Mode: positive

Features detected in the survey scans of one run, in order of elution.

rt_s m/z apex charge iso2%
760 195.995 7.1e0 - -
760 468.390 2.1e1 - -
760 149.026 1.9e1 - -
760 565.219 6.1e0 - -
761 337.275 4.4e1 - -
761 108.975 5.1e0 - -
761 113.527 5.0e0 - -
762 117.961 1.0e1 - -
762 101.011 9.9e0 - -
762 452.379 7.1e0 - -
762 205.089 5.1e0 - -
762 108.020 5.1e0 - -
762 102.508 5.1e0 - -
763 158.966 2.7e1 - -
764 429.324 3.2e1 - -
764 512.415 1.6e1 - -
764 151.950 6.1e0 - -
764 112.522 2.4e1 - -
764 491.280 8.1e0 - -
765 143.962 4.5e1 - -
765 113.967 4.2e1 - -
765 408.360 1.0e1 - -
765 473.168 7.1e0 - -
765 473.358 2.6e1 - -
766 337.276 4.4e1 - -
766 125.965 7.5e0 - -
766 186.985 2.6e1 - -
766 385.303 1.7e1 - -
767 111.981 9.2e0 - -
768 126.969 1.0e1 - -
768 223.996 2.9e1 - -
768 115.966 2.8e1 - -
768 313.914 9.7e0 - -
768 153.957 6.1e0 - -
769 102.507 6.1e0 - -
769 468.395 1.7e1 - -
769 408.371 1.3e1 - -
770 101.071 1.1e1 - -
770 156.993 1.4e1 - -
771 101.969 1.0e1 - -
771 430.321 1.0e1 - -
771 340.361 1.0e1 - -
771 517.372 7.1e0 - -
771 110.524 7.1e0 - -
771 109.524 6.1e0 - -
771 385.293 2.2e1 - -
771 100.014 1.7e1 - -
771 144.987 1.2e1 - -
772 241.894 2.3e1 - -
772 109.021 6.1e0 - -
772 102.100 9.1e0 - -
773 101.507 1.4e1 - -
773 101.075 1.3e1 - -
773 130.982 6.1e0 - -
773 115.970 3.0e1 - -
773 102.127 1.2e1 - -
773 110.977 5.6e0 - -
774 101.010 9.0e0 - -
774 102.034 5.2e0 - -
774 159.974 8.6e0 - -
775 102.095 1.0e1 - -
775 250.873 7.1e0 - -
775 108.022 6.1e0 - -
776 243.886 2.6e1 - -
776 165.989 2.2e1 - -
776 142.993 1.8e1 - -
776 254.914 5.1e0 - -
777 158.968 2.1e1 - -
777 130.973 1.0e1 - -
777 124.961 8.1e0 - -
777 241.894 2.3e1 - -
777 385.290 1.9e1 - -
779 100.966 8.0e0 - -
780 183.966 6.1e0 - -
780 137.966 1.7e1 - -
780 549.407 6.1e0 - -
781 101.511 1.3e1 - -
781 102.095 8.1e0 - -
781 109.024 7.1e0 - -
782 140.997 3.5e1 - -
782 509.297 9.1e0 - -
782 100.962 7.1e0 - -
782 111.982 1.3e1 - -
782 101.013 9.1e0 - -
782 102.090 8.7e0 - -
782 156.986 7.8e0 - -
782 103.958 6.1e0 - -
783 128.958 1.5e1 - -
783 570.472 8.9e0 - -
783 575.393 7.1e0 - -
783 159.969 6.1e0 - -
784 115.967 3.2e1 - -
784 186.986 2.5e1 - -
784 890.553 7.1e0 - -
784 142.989 2.3e1 - -
784 154.965 1.7e1 - -
784 109.517 6.1e0 - -
784 874.547 5.1e0 - -
785 165.992 2.6e1 - -
785 241.886 2.4e1 - -
785 272.893 6.1e0 - -
785 141.000 3.6e1 - -
785 243.889 2.6e1 - -
786 144.981 1.3e1 - -
786 117.960 1.3e1 - -
786 156.993 1.2e1 - -
786 112.959 8.1e0 - -
786 282.907 6.1e0 - -
787 185.990 1.3e1 - -
787 509.384 8.1e0 - -
787 100.014 1.7e1 - -
788 110.022 2.8e1 - -
788 223.990 2.4e1 - -
788 101.072 1.8e1 - -
788 151.984 6.1e0 - -
789 243.894 3.0e1 - -
790 101.966 6.8e0 - -
790 224.997 6.1e0 - -
791 295.906 5.4e0 - -
791 484.291 5.1e0 - -
792 112.520 3.7e1 - -
792 158.958 1.2e1 - -
792 102.131 1.2e1 - -
792 101.013 1.3e1 - -
792 138.978 1.2e1 - -
792 101.512 1.2e1 - -
793 244.883 7.1e0 - -
793 166.989 6.3e0 - -
794 102.092 1.1e1 - -
794 114.018 1.0e1 - -
794 112.118 5.1e0 - -
794 158.004 5.1e0 - -
795 270.102 1.7e1 - -
795 100.959 5.1e0 - -
795 447.254 3.3e1 - -
795 302.971 8.1e0 - -
796 483.284 2.7e1 - -
796 101.008 9.1e0 - -
796 575.391 9.1e0 - -
796 466.272 2.0e1 - -
796 102.095 1.1e1 - -
796 183.970 1.0e1 - -
797 491.273 1.1e1 - -
798 143.961 3.5e1 - -
798 223.993 2.4e1 - -
798 337.279 2.4e1 1 -
798 153.963 7.3e0 - -
798 113.525 6.1e0 - -
799 290.607 1.0e1 - -
799 201.011 9.1e0 - -
799 483.274 2.2e1 - -
800 115.968 2.9e1 - -
800 541.183 1.1e1 - -
800 125.966 1.1e1 - -
801 447.255 3.8e1 - -
801 140.996 3.4e1 - -
801 137.968 1.4e1 - -
801 526.448 1.4e1 - -
802 102.128 1.0e1 - -
802 539.201 2.2e1 - -
802 306.900 5.1e0 - -
803 124.961 8.1e0 - -
804 223.991 3.1e1 - -
804 154.971 2.1e1 - -
805 165.991 2.3e1 - -
805 142.992 1.9e1 - -
805 101.014 1.2e1 - -
805 243.892 2.9e1 - -
805 101.017 7.1e0 - -
805 187.990 5.1e0 - -
806 137.970 1.1e1 - -
807 505.254 2.1e1 - -
807 245.884 1.8e1 - -
808 115.967 3.2e1 - -
808 186.982 3.1e1 - -
808 145.960 2.5e1 - -
808 290.613 1.4e1 - -
808 540.195 9.1e0 - -
809 465.266 4.1e1 - -
809 141.994 3.2e1 - -
809 223.997 2.8e1 - -
809 110.021 3.4e1 - -
809 312.270 2.7e1 - -
809 157.000 1.0e1 - -
809 183.968 8.1e0 - -
810 137.963 1.1e1 - -
810 110.521 7.1e0 - -
810 109.973 5.1e0 - -
810 101.509 1.1e1 - -
810 109.521 7.1e0 - -
810 102.509 6.7e0 - -
811 243.887 3.4e1 - -
811 165.993 2.0e1 - -
811 302.984 1.3e1 - -
811 286.907 9.1e0 - -
811 201.001 6.1e0 - -
812 639.146 1.0e1 - -
812 185.991 1.1e1 - -
812 160.988 7.1e0 - -
813 113.018 3.4e1 - -
